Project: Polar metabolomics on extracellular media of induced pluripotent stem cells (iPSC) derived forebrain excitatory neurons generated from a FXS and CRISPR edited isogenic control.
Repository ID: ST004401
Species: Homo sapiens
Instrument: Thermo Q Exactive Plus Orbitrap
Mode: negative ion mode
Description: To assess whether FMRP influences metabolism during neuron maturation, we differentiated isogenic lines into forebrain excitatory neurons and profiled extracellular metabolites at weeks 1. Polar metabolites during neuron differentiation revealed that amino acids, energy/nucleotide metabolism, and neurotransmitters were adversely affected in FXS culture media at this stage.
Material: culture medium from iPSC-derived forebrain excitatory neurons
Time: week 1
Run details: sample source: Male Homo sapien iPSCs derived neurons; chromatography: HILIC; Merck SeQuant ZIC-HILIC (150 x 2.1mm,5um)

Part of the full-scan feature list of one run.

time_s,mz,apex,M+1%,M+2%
578,113.023,3.8e6,5,-
578,409.060,3.3e6,14,4
578,395.064,2.7e6,14,3
578,131.034,2.2e6,6,-
578,175.024,1.8e6,-,-
578,387.078,1.3e6,14,3
578,89.023,1.2e6,4,-
578,394.068,6.6e5,-,-
578,603.091,6.4e5,33,17
578,163.024,5.4e5,-,-
578,157.013,4.6e5,7,-
581,106.040,4.1e6,-,-
581,132.056,1.1e6,-,-
581,101.023,8.2e5,-,-
581,82.028,3.0e5,-,-
582,72.992,5.6e5,-,-
582,130.040,4.6e5,-,-
584,133.013,1.0e6,4,-
585,103.002,7.7e5,-,-
585,80.964,3.6e5,-,-
590,101.023,4.9e5,-,-
590,90.970,2.9e5,-,-
591,134.046,2.9e5,-,-
593,179.055,1.1e6,6,-
593,76.969,4.8e5,-,-
594,118.040,3.6e5,-,-
594,130.040,3.0e5,-,-
597,114.055,1.1e6,-,-
598,132.056,7.6e5,-,-
604,154.061,2.2e6,7,-
604,131.035,6.6e5,-,-
604,166.053,4.6e5,-,-
604,136.051,4.2e5,-,-
607,94.979,2.0e6,-,-
608,118.040,5.8e5,6,-
610,130.086,3.0e6,-,-
610,132.056,1.2e6,-,-
610,114.055,8.8e5,-,-
610,281.108,7.8e5,-,-
610,130.040,5.1e5,8,10
610,126.935,3.5e5,-,-
610,263.125,3.4e5,12,1
611,92.024,3.7e5,-,-
616,90.970,3.4e5,-,-
620,114.055,8.5e5,-,-
620,89.023,6.4e5,-,-
620,126.935,3.4e5,-,-
620,172.957,2.9e5,-,-
622,263.097,5.7e5,-,-
623,106.040,4.7e6,-,-
623,83.024,7.7e5,-,-
623,118.040,5.5e5,-,-
623,136.051,4.9e5,-,-
623,92.024,4.6e5,-,-
623,147.067,3.8e5,-,-
623,82.028,3.4e5,-,-
624,132.056,1.2e6,10,-
624,166.053,4.8e5,12,-
624,76.969,4.4e5,-,-
630,90.970,3.2e5,-,-
632,114.055,8.0e5,-,-
633,118.040,3.7e5,-,-
638,90.970,3.4e5,-,-
643,94.979,2.0e6,-,-
643,114.055,8.9e5,-,-
643,89.023,6.5e5,-,-
643,126.935,3.1e5,-,-
645,136.051,4.0e5,-,-
645,90.970,3.4e5,-,-
648,76.969,4.6e5,-,-
649,106.040,4.9e6,5,3
649,107.035,3.2e6,4,-
649,132.056,1.4e6,-,-
649,145.051,1.3e6,7,4
649,109.040,1.2e6,6,-
649,131.035,1.1e6,6,17
649,118.040,6.9e5,-,-
649,121.051,6.8e5,-,-
649,148.051,6.7e5,7,-
649,157.051,6.4e5,9,-
649,122.035,6.4e5,5,-
649,171.067,5.7e5,11,-
649,91.029,5.7e5,6,-
649,130.040,5.3e5,9,11
649,133.051,5.1e5,-,-
649,120.056,5.0e5,7,-
649,163.062,4.9e5,6,-
649,90.008,4.8e5,-,-
649,134.035,4.8e5,-,-
649,159.067,4.6e5,7,-
649,92.024,4.4e5,-,-
649,175.062,3.8e5,-,-
649,186.078,3.8e5,9,-
649,105.045,3.8e5,-,-
649,150.066,3.4e5,-,-
649,189.078,3.1e5,-,-
649,172.062,3.0e5,-,-
651,96.959,3.9e6,-,-
651,82.028,3.0e5,-,-
652,254.991,6.9e5,7,2
654,98.955,9.0e5,-,-
654,118.941,3.7e5,-,-
654,136.051,3.1e5,-,-
655,96.959,3.3e7,-,-
658,114.055,9.2e5,-,-
659,116.071,2.0e6,-,-
659,216.909,1.3e6,-,-
659,76.969,3.8e5,-,-
659,80.964,3.5e5,-,-
661,96.959,4.3e7,0,5
661,194.927,1.1e7,-,-
661,196.923,1.1e6,-,-
661,97.958,3.3e5,-,-
662,336.859,2.9e5,2,15
665,174.937,8.8e5,-,-
667,118.941,3.2e5,-,-
668,114.055,1.0e6,-,-
668,191.019,3.9e5,-,-
674,130.086,2.4e6,-,-
680,132.056,8.7e5,-,-
680,76.969,3.9e5,-,-
681,134.046,2.9e5,-,-
686,89.023,5.5e5,6,-
686,76.969,4.2e5,-,-
686,126.935,3.2e5,-,-
687,130.086,2.5e6,-,-
690,114.055,1.1e6,-,-
692,166.053,4.6e5,-,-
693,89.023,5.3e5,-,-
694,132.056,8.0e5,-,-
696,90.970,3.6e5,-,-
696,126.935,2.9e5,-,-
697,80.964,3.3e5,-,-
699,132.056,6.8e5,-,-
699,89.023,5.3e5,-,-
700,76.969,4.0e5,-,-
705,90.970,3.9e5,-,-
708,89.023,5.4e5,5,-
708,126.935,3.0e5,-,-
709,132.056,7.3e5,-,-
712,126.935,3.3e5,-,-
713,130.086,2.6e6,-,-
715,89.023,5.3e5,-,-
718,238.870,3.2e5,-,-
721,132.056,9.1e5,-,-
721,116.927,4.0e5,-,-
721,240.871,3.9e5,-,-
721,92.024,3.6e5,-,-
721,136.051,3.6e5,-,-
724,130.086,2.4e6,-,-
725,114.055,1.2e6,-,-
726,91.029,4.1e5,-,-
726,136.051,3.3e5,-,-
738,106.040,5.4e6,-,-
738,132.056,1.5e6,-,-
738,116.927,9.0e5,-,-
738,130.040,5.6e5,7,-
738,136.051,5.6e5,-,-
738,89.023,5.5e5,-,-
738,90.970,3.7e5,-,-
738,126.935,3.5e5,-,-
738,150.066,3.4e5,-,-
738,172.062,3.1e5,-,-
738,173.046,3.0e5,-,-
744,90.970,3.7e5,-,-
747,170.942,3.3e5,-,-
748,109.039,1.2e6,-,-
748,132.056,1.2e6,-,-
748,136.051,4.8e5,-,-
748,92.024,4.5e5,-,-
750,114.055,1.4e6,-,-
755,89.023,6.1e5,-,-
757,154.061,7.1e5,8,4
757,313.186,3.3e5,-,-
758,145.097,4.5e6,7,-
758,76.969,4.2e5,-,-
760,132.056,1.3e6,-,-
760,136.051,5.4e5,-,-
764,114.055,8.6e5,-,-
771,106.040,4.8e6,-,-
771,132.056,1.3e6,-,-
774,130.086,2.5e6,-,-
776,89.023,4.9e5,-,-
776,76.969,3.8e5,-,-
779,90.970,3.5e5,-,-
781,106.040,5.3e6,6,3
781,107.035,3.2e6,5,-
781,109.040,1.4e6,-,-
781,132.056,1.4e6,-,-
781,145.051,1.4e6,-,-
781,131.035,1.1e6,-,-
781,83.024,9.8e5,3,-
781,122.035,8.4e5,5,-
781,148.051,7.3e5,-,-
781,91.029,7.3e5,6,-
781,118.040,7.2e5,-,-
781,121.051,6.6e5,5,-
781,157.051,6.3e5,8,-
781,134.035,6.2e5,7,-
781,136.051,6.2e5,-,-
